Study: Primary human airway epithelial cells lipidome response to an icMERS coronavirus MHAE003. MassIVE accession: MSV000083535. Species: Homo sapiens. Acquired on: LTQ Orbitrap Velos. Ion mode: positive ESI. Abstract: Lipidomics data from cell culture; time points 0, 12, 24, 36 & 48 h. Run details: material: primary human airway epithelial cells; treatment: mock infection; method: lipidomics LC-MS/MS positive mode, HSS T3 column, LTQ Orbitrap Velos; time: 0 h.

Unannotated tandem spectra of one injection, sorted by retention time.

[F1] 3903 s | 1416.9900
strong (>30%): 575.7083 707.9132 815.7886 825.7032 826.7836 841.9503 851.6991 852.6488 853.5853 866.6539 868.8993 871.7573 895.0360 1129.2786 1160.2838 1307.6251 1359.5679 1399.7474
medium (5-30%): 569.2806 690.5642 811.7222 840.6536 842.8303 849.0818 867.7903 919.0333 1030.9822 1052.9808 1146.3116 1164.1373 1167.8143 1268.9034 1295.7418 1330.1680 1353.5066 1362.3605

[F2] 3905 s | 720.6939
strong (>30%): 184.1218 579.6481 593.5547 644.8667 662.7806 702.8684 703.8417
medium (5-30%): 450.4353 451.3690 576.5731 577.5203 578.7182 580.6111 594.6245 601.6785 657.9084 660.8552 663.8395 675.9404 684.8907 685.8317 687.8519 702.0024
weak (<5%): 575.6298 605.7128 659.8715 673.9359 674.9783 705.8947

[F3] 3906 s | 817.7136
strong (>30%): 184.0933
medium (5-30%): 632.7844 799.9346

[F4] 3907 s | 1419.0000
strong (>30%): 825.6982 826.6962 843.7148 844.6372 853.7806 854.7379 871.7262 872.7106
medium (5-30%): 499.2886 547.6830 548.8091 571.4044 575.7101 576.7627 717.6266 734.0377 773.9780 825.0201 827.7676 832.7581 845.4891 869.7971 1006.4846 1107.1019 1202.5968 1211.0762 1320.5807 1371.2777 1374.1760 1376.4575 1383.2897 1401.2211
weak (<5%): 689.7554 1019.0645 1164.1602 1361.8639

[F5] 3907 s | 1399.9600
strong (>30%): 576.9706 577.8452 822.8416 823.7693 824.7667 850.8274 851.7886 852.8730
medium (5-30%): 548.7568 549.7779 550.6612 573.6807 575.9017 578.7180 724.7255 741.8629 799.9064 804.7458 821.8267 825.8751 837.7583 849.9330 853.8210 1107.0020 1143.4126 1341.3882 1364.3174 1382.4263
weak (<5%): 579.8624 760.9724 796.7057 827.7549 832.9609 839.0762 878.7418 1197.3995

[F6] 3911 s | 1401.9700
strong (>30%): 552.7394 823.8419 1160.2753 1384.4417
medium (5-30%): 468.0931 497.0105 514.1332 548.2048 555.2640 557.2149 569.1808 576.6656 702.8792 748.0168 774.1240 791.0699 826.9581 827.6978 837.7278 849.6780 851.8910 853.6599 854.7971 909.9850 1006.2112 1015.9260 1040.2174 1052.8811 1112.1398 1213.7393 1304.7756 1342.4249 1349.8260 1370.0221 1372.1431 1383.5878

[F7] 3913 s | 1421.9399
strong (>30%): 274.9692 573.4869 575.5024
medium (5-30%): 95.0856 237.2214 256.9586 547.4717 601.5178
weak (<5%): 121.1011 135.1167 176.9923

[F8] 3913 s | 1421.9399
strong (>30%): 575.7491 821.6912 847.7080 849.7012 875.7504
medium (5-30%): 547.7051 573.7125 601.7635
weak (<5%): 829.6902 831.7878 850.5490

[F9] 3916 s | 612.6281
strong (>30%): 355.3161 356.2253 357.2094 594.7726 595.6993
medium (5-30%): 139.1855 169.1716 183.2238 264.2856 283.2394 358.2035 371.3264 373.1918 440.6807 487.7618 505.7758 507.7290 521.8744 523.3336 524.7707 529.8565 541.7980 547.7448 552.7316 559.8970 566.9006 577.7368 579.1642 593.8231
weak (<5%): 113.1498 267.9305 281.2173 483.3456 533.6982 556.6664 561.7982

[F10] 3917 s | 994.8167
strong (>30%): 434.4728 587.8558 977.2643
medium (5-30%): 408.4778 410.4365 417.3663 493.7236 496.7890 497.9460 498.7544 562.2659 575.8572 588.6862 589.9138 599.9135 605.8347 606.8178 615.8517 629.8743 655.0189 656.8300 684.8013 703.8121 712.8336 754.8358 896.0161 897.1580 914.2784 919.2971 934.9584 937.0702 958.6635 963.0981 976.4025 978.1250 985.8037

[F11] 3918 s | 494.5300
strong (>30%): 494.5287
medium (5-30%): 493.5539
weak (<5%): 494.2481 494.2824 494.3148 494.3500 494.3825 494.4132 494.6796 494.7153 494.7460

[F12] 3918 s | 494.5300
strong (>30%): 439.4915

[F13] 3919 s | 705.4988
strong (>30%): 453.2188 579.3589 705.4996
medium (5-30%): 184.0732 327.0780

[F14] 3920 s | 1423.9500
strong (>30%): 274.9690
medium (5-30%): 95.0856 237.2200 256.9583 275.9724 276.9737 548.4744 573.4863 574.4910 575.4988 576.5061 577.5097 602.5226
weak (<5%): 109.1016 121.1012 135.1159 176.9927 547.4721 601.5181 1297.6196

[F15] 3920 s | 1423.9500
strong (>30%): 575.7087 576.7039 822.6890 847.7207 848.7450 849.7593 850.7413 876.7510
medium (5-30%): 547.7690 548.7421 573.6970 574.6995 577.7751 601.7384 602.7433 821.6595 823.6968 830.7742 831.7582 851.7577 875.7279 877.7922
weak (<5%): 829.7677

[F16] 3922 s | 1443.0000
strong (>30%): 526.7067 575.5377 819.0221 843.7747 853.7679 854.7112 860.8701 866.7087 869.8251 871.7129 878.0264 894.9640 1079.3425 1229.7507 1359.6735 1425.5852 1426.5115
medium (5-30%): 536.7339 614.6820 718.0115 740.7761 847.8750 850.8105 851.7009 852.7178 857.8888 870.8821 903.3289 905.9045 1006.2091 1176.0793 1190.1600 1333.5013 1345.9683 1385.9033 1407.3110

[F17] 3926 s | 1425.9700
strong (>30%): 574.7896 577.7971 849.8181 850.7611 851.8589 852.7053
medium (5-30%): 349.1607 549.6903 573.8209 575.7701 576.7497 578.7334 602.8819 603.7614 605.8530 722.6997 804.8651 822.7787 823.8221 824.8708 825.8074 831.7970 847.7933 848.7559 853.6938 865.8265 875.9714 877.1062 877.7821 878.7263 880.3126 1172.3884 1383.5864 1407.5839
weak (<5%): 548.6910 821.8071

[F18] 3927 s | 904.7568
strong (>30%): 575.7891 852.0713 854.0166 870.0061 887.0326 888.0933
medium (5-30%): 184.2044 547.7526 549.8109 577.7739 587.6760 589.8195 601.7975 603.8785 604.7464 605.7615 613.7891 615.7891 617.8472 631.8218 633.6735 755.9904 817.5955 824.0942 842.1017 847.0017 870.9355 885.9607
weak (<5%): 519.7385 573.7606 576.9451 585.6287 588.8961 659.8514 769.9723 826.0710

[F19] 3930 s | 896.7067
strong (>30%): 184.0906 711.8348
medium (5-30%): 613.8051 614.6663 615.8270 689.9097 798.8507 809.8190 836.9235 839.0504 878.0011 879.0656 880.0647
weak (<5%): 184.8888 208.0607 551.7433 632.7584 641.8728 642.7795 812.0012 837.9802 860.4517 861.8645

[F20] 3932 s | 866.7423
strong (>30%): 146.9818 184.0731 207.9976 683.6548
medium (5-30%): 120.9657 264.2678 659.5990 661.6010 681.5728 807.6465
weak (<5%): 272.1945 275.1890 497.5484 511.0422 553.3560 682.6362

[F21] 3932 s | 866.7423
strong (>30%): 807.8761 848.9397
medium (5-30%): 208.0478 659.8530 681.7352 683.9194 686.9391 704.9863 725.9421 757.9473 779.7657 806.8986
weak (<5%): 496.7555 497.6012 768.8649 808.9043 831.8422 834.9419

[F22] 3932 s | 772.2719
strong (>30%): 149.0448 184.0731 221.0840 225.0427 239.0946 299.0616
medium (5-30%): 167.0554 281.0509 295.1028 313.1129 355.0697 369.1218
weak (<5%): 209.0109 227.0219 285.0093

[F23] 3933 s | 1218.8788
strong (>30%): 474.4957 559.8518 561.8013 587.7258 589.9739 590.7030 599.7596 670.8800 731.8741 732.9425 850.9279 1057.1268 1146.6262 1201.2303
medium (5-30%): 508.7603 563.9104 602.1667 604.7506 605.4358 606.5054 611.8555 642.5632 658.6730 665.8593 712.9749 715.2299 724.7208 730.9574 887.3427 908.9358 938.1169 983.7330 1055.1304 1086.3007 1173.3939 1200.3447

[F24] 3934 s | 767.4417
strong (>30%): 340.1279 711.7766 750.0793 750.7188
medium (5-30%): 392.9126 625.8257 626.7689 637.0116 668.8470 669.8911 707.1593 707.8145 708.7638 710.8506 723.7227 724.7745 749.0115
weak (<5%): 646.9534 647.8571 693.8981 705.0206

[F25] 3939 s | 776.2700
strong (>30%): 184.0732
medium (5-30%): 149.0447 151.0414 185.0768 221.0839 222.0845 223.0808 225.0428 226.0425 227.0389 239.0947 240.0950 241.0913 281.0516 283.0480 295.1037 297.1003 299.0612 301.0598
weak (<5%): 150.0434 167.0555 224.0801 300.0630

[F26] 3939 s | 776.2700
strong (>30%): 184.1405 221.1650 223.1539 297.2022 371.2441 372.2921 759.3298
medium (5-30%): 185.0670 207.1502 208.1348 209.1746 222.2159 224.2137 225.1755 281.1470 282.1870 283.2583 295.2450 296.2274 298.2305 299.2847 369.2330 370.2379 373.2865 444.3968 445.3496 447.3717 519.4077 520.5076 591.7588 635.9319 652.8463 716.9445 718.8806 733.7732 758.1744

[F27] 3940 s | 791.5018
strong (>30%): 436.6574 607.7797 775.8245
medium (5-30%): 322.1619 605.7720 606.8022 668.8452 773.9058 775.1003
weak (<5%): 323.2353 672.9382 694.8969 749.6106 762.7375

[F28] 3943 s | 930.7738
strong (>30%): 631.6536 879.9775 895.9685 913.0779 914.0322
medium (5-30%): 547.6990 549.7327 575.7068 597.7482 601.8043 603.7614 613.7868 615.6836 632.2552 641.8160 868.1946 877.9449 896.9724 912.3553
weak (<5%): 465.6517 573.6212 577.6262 587.7500 589.8469 595.7001 617.8399 625.7642 659.8015 781.9387 850.0615 852.0417 854.1918 871.0084 873.1038 898.6799

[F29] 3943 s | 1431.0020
strong (>30%): 575.8047 608.9202 829.1914 838.8141 852.7369 853.6499 857.9647 867.8187 885.0160 1066.8424 1093.1439 1120.7792 1213.9899 1331.3109 1385.1606 1403.3210 1412.6018
medium (5-30%): 441.3798 794.7697 837.4901 855.7415 856.9342 868.9725 887.8036 892.6547 1035.1908 1198.6075 1216.6605 1297.0566 1300.1465 1355.5371 1371.7195 1398.6460 1399.3351 1406.9764 1425.3958

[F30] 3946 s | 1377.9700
strong (>30%): 1377.9761
medium (5-30%): 309.3831 313.2841 432.6695 461.6877 525.7004 574.5951 591.5892 663.1013 704.7878 713.0014 739.8590 741.8370 745.6067 751.1959 765.8516 777.8413 797.7935 818.8600 869.9532 914.3660 938.4694 1049.0564 1085.1327 1090.0493 1175.2587 1219.8060 1265.0090 1275.4396 1277.7979 1288.5791 1323.7313 1332.8781 1334.0013 1346.4441 1360.6503

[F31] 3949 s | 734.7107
strong (>30%): 184.1741 437.5142 463.5641 573.6760 676.9906 716.9308 717.8860
medium (5-30%): 185.1216 435.6589 545.6923 547.6962 549.7393 593.7180 658.8918 659.8970 678.1191 699.0172 699.9027 702.0430 702.9713 716.0013
weak (<5%): 439.4934 461.5008 548.6730 601.8909 619.7803 676.0574

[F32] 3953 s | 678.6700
strong (>30%): 660.9069
medium (5-30%): 660.0296 661.8166
weak (<5%): 620.8235 642.8361

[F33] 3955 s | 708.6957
strong (>30%): 690.9044
medium (5-30%): 465.6653 603.7581 650.9785 673.0513 691.8890
weak (<5%): 411.4768 493.7205 547.6919 632.9451 652.7389 663.7928 673.8875

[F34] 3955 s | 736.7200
strong (>30%): 184.0731
medium (5-30%): 185.0766 186.0774
weak (<5%): 220.8340 275.1577 372.6774 429.4285 502.5781 532.7299 668.2123

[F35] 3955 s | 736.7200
strong (>30%): 184.1394 660.8779 679.0004 701.8505 719.0125 719.8618
medium (5-30%): 185.1285 437.6867 451.5039 465.5251 466.4236 492.7298 520.7935 521.6334 529.7468 540.8708 549.7228 550.7954 573.7708 575.7100 581.7501 604.9508 619.8779 633.8548 646.9326 659.9305 674.0502 676.0909 676.8605 677.8217 680.8275 691.9867 701.0261 703.0485 708.7390 718.0675

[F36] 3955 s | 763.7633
strong (>30%): 184.0732
medium (5-30%): 185.0768 186.0775
weak (<5%): 124.9998

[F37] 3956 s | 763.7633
strong (>30%): 184.1291 578.7783 622.8985 676.9680 729.0369 745.8500 746.9619
medium (5-30%): 185.1351 185.9610 283.3467 408.4652 526.7017 578.1627 622.0444 658.9551 664.1993 701.1339 704.0253 705.8760 706.9055 708.0029 717.1693 718.1503 720.8314 728.0056 731.8253 735.9103 747.7947
weak (<5%): 466.7354 481.6909 506.1296 623.9115 637.9170 676.0334 709.2030 758.8911

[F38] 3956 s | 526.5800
strong (>30%): 268.3004 269.3036 297.3351 526.5839
medium (5-30%): 270.3070 296.3316 298.3383 507.5700 508.5731
weak (<5%): 254.2845 255.2876 272.2951 273.2986 282.3159 283.3193 300.3264 301.3298

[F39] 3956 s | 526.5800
strong (>30%): 507.9341
medium (5-30%): 508.9029

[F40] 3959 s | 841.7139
strong (>30%): 184.1085 824.0210
medium (5-30%): 184.7843 656.7819
weak (<5%): 781.9763 783.0007 823.1486
